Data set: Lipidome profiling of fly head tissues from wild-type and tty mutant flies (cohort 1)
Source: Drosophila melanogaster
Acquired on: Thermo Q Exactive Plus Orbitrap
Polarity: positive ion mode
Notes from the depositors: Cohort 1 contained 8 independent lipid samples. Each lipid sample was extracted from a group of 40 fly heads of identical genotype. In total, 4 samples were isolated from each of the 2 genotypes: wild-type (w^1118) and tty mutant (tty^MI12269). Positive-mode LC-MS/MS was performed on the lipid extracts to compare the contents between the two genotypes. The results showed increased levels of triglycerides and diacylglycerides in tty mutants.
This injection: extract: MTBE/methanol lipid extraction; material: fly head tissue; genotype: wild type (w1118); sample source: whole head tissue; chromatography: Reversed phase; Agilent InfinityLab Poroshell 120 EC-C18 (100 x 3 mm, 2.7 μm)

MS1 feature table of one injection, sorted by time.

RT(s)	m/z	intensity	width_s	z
781	681.494	3.0e5	10	-
781	598.504	3.0e5	11	-
781	825.611	2.5e5	8	-
781	679.528	2.5e5	9	-
781	808.571	1.3e5	13	-
781	629.007	6.4e4	7	-
781	686.558	3.3e5	12	-
781	742.520	3.1e5	11	-
781	761.568	8.0e4	6	-
781	599.467	6.2e4	4	-
782	381.373	1.3e5	15	-
782	864.632	1.2e5	8	-
782	491.410	1.1e5	11	-
782	641.502	4.5e5	10	1
782	710.416	4.0e5	6	-
782	534.452	3.2e5	6	1
782	681.549	2.8e5	6	-
782	548.467	2.4e5	8	1
782	377.320	2.2e5	7	1
782	656.909	1.8e5	11	-
782	857.594	1.8e5	11	-
782	518.493	1.6e5	8	-
782	894.608	1.3e5	6	-
782	682.499	1.2e5	9	-
783	579.535	4.3e5	12	1
783	727.510	2.7e5	13	-
783	814.606	2.4e5	7	-
783	722.514	2.2e5	9	-
783	537.507	2.1e5	3	-
783	397.368	1.9e5	10	-
783	628.366	1.9e5	6	-
783	840.568	1.7e5	10	-
783	415.378	1.3e5	7	-
783	426.431	1.2e5	12	-
783	755.037	9.1e4	5	-
783	486.356	7.4e4	9	-
783	538.520	7.0e4	3	-
783	403.233	6.7e4	6	-
783	368.264	6.1e4	7	-
783	830.591	5.0e5	9	1
783	857.674	2.1e5	7	-
783	409.404	1.6e5	5	-
783	308.279	1.3e5	7	-
783	603.512	1.3e5	7	-
783	755.892	1.2e5	9	-
783	913.591	9.1e4	6	-
783	430.259	8.8e4	3	-
783	411.383	7.2e4	6	-
784	432.405	3.7e5	10	-
784	554.515	3.7e5	9	-
784	536.504	3.4e5	9	-
784	767.542	1.3e5	10	2
784	750.515	1.1e5	8	-
784	399.178	6.5e4	6	-
784	776.542	2.5e5	11	-
784	723.516	1.4e5	8	-
784	589.556	1.1e5	9	-
784	566.913	8.9e4	5	-
784	757.221	8.6e4	8	-
785	383.352	1.4e5	9	-
785	815.609	1.4e5	9	-
785	750.952	1.4e5	6	-
785	597.463	1.2e5	6	-
785	457.462	1.1e5	10	-
785	398.371	9.4e4	5	-
785	400.254	6.8e4	4	-
786	710.917	2.7e5	10	-
786	839.564	2.7e5	11	-
786	678.497	2.2e5	8	-
786	649.528	1.4e5	9	-
786	555.518	1.2e5	10	-
786	794.567	1.1e5	4	-
786	337.346	9.1e4	19	-
786	434.284	7.9e4	6	-
786	679.540	5.2e5	8	-
786	849.585	2.2e5	6	-
786	869.373	2.2e5	8	-
786	794.509	1.7e5	9	-
786	597.473	1.7e5	8	-
786	766.537	1.5e5	15	-
786	816.567	8.0e4	4	-
786	384.207	7.4e4	4	-
788	648.912	3.1e5	5	2
788	801.611	1.9e5	12	-
788	816.631	1.5e5	10	-
788	711.419	1.4e5	11	-
788	509.420	1.1e5	10	-
788	432.332	1.0e5	6	-
788	594.944	1.0e5	9	-
788	737.641	1.8e5	10	-
788	820.525	1.6e5	9	-
788	573.455	1.2e5	5	-
788	547.459	1.2e5	9	-
788	886.400	1.1e5	6	-
789	516.426	3.9e5	8	-
789	764.543	3.2e5	10	1
789	865.580	3.1e5	7	-
789	815.563	2.3e5	17	-
789	357.336	1.3e5	10	-
789	520.495	1.3e5	5	-
789	685.529	1.2e5	7	-
789	598.468	1.1e5	4	-
789	605.551	4.7e5	9	1
789	718.519	3.2e5	12	-
789	573.473	2.0e5	16	-
789	846.586	1.8e5	10	-
789	884.613	1.6e5	7	-
789	802.615	1.5e5	10	-
789	521.493	9.1e4	6	-
790	397.347	3.8e5	5	1
790	574.467	1.3e5	10	-
790	883.689	1.2e5	4	-
790	715.114	7.9e4	4	-
790	766.574	1.6e5	7	-
790	783.266	1.4e5	6	-
791	814.559	4.9e5	13	-
791	691.538	2.5e5	7	-
791	573.462	2.5e5	4	-
791	840.623	2.3e5	5	-
791	624.520	1.8e5	10	-
791	517.429	1.6e5	7	-
791	665.540	1.2e5	5	-
791	574.477	1.1e5	2	-
792	806.558	3.5e5	8	-
792	643.517	1.6e5	5	-
792	760.512	1.5e5	7	-
792	507.402	4.2e5	8	-
792	430.389	1.9e5	8	-
792	599.470	1.6e5	3	-
793	486.424	4.4e5	9	-
793	521.513	3.1e5	8	-
793	815.628	2.8e5	17	-
793	530.478	2.2e5	9	-
793	742.582	1.8e5	3	-
793	572.525	1.6e5	9	-
793	790.606	1.5e5	6	-
794	733.182	9.3e4	6	-
794	769.538	2.5e5	6	-
794	792.537	1.3e5	8	-
795	510.488	2.3e5	6	-
795	833.674	2.1e5	7	-
795	778.478	1.6e5	8	-
795	508.406	1.6e5	8	-
795	741.160	1.5e5	7	-
795	773.579	1.3e5	8	-
795	827.626	4.5e5	8	1
795	599.478	2.9e5	7	-
795	666.497	2.4e5	8	-
795	432.332	1.2e5	4	-
795	597.468	9.3e4	7	-
796	722.512	3.4e5	10	-
796	724.528	2.7e5	12	-
796	731.919	8.3e4	5	-
796	344.157	1.1e5	2	-
798	796.584	3.2e5	19	-
798	739.880	1.4e5	10	-
798	520.491	1.1e5	5	-
798	791.627	3.9e5	13	-
798	723.515	2.3e5	13	-
798	764.510	2.1e5	13	-
798	591.947	1.4e5	6	-
799	573.461	2.2e5	7	-
799	522.524	1.3e5	4	-
799	599.491	2.3e5	5	-
799	311.258	1.8e5	15	-
799	573.472	1.4e5	4	-
799	423.419	1.2e5	6	-
799	319.806	6.9e4	3	-
800	777.610	2.6e5	11	-
800	549.463	1.4e5	8	-
801	702.589	5.2e5	7	1
801	757.907	2.5e5	9	-
801	797.587	2.2e5	16	-
801	600.484	2.0e5	12	-
801	550.467	1.8e5	7	-
802	730.584	4.5e5	7	1
802	778.616	1.6e5	5	-
802	368.389	1.3e5	5	-
802	760.246	1.0e5	2	-
802	769.558	4.1e5	6	2
802	549.473	3.4e5	13	1
802	707.570	3.2e5	7	-
802	694.519	2.1e5	11	-
802	814.559	1.6e5	3	-
802	725.531	1.3e5	6	-
803	493.425	5.4e5	11	1
803	539.163	2.8e5	6	-
803	540.462	1.6e5	10	-
803	724.573	4.1e5	10	1
803	859.690	3.4e5	9	-
803	511.436	2.9e5	9	-
803	792.630	2.1e5	6	-
803	763.582	1.8e5	7	-
804	542.442	2.9e5	6	-
804	742.574	2.5e5	11	-
804	599.476	2.3e5	8	-
805	706.557	5.5e5	9	-
805	530.469	4.3e5	10	-
805	575.475	2.7e5	6	-
805	512.439	1.3e5	6	-
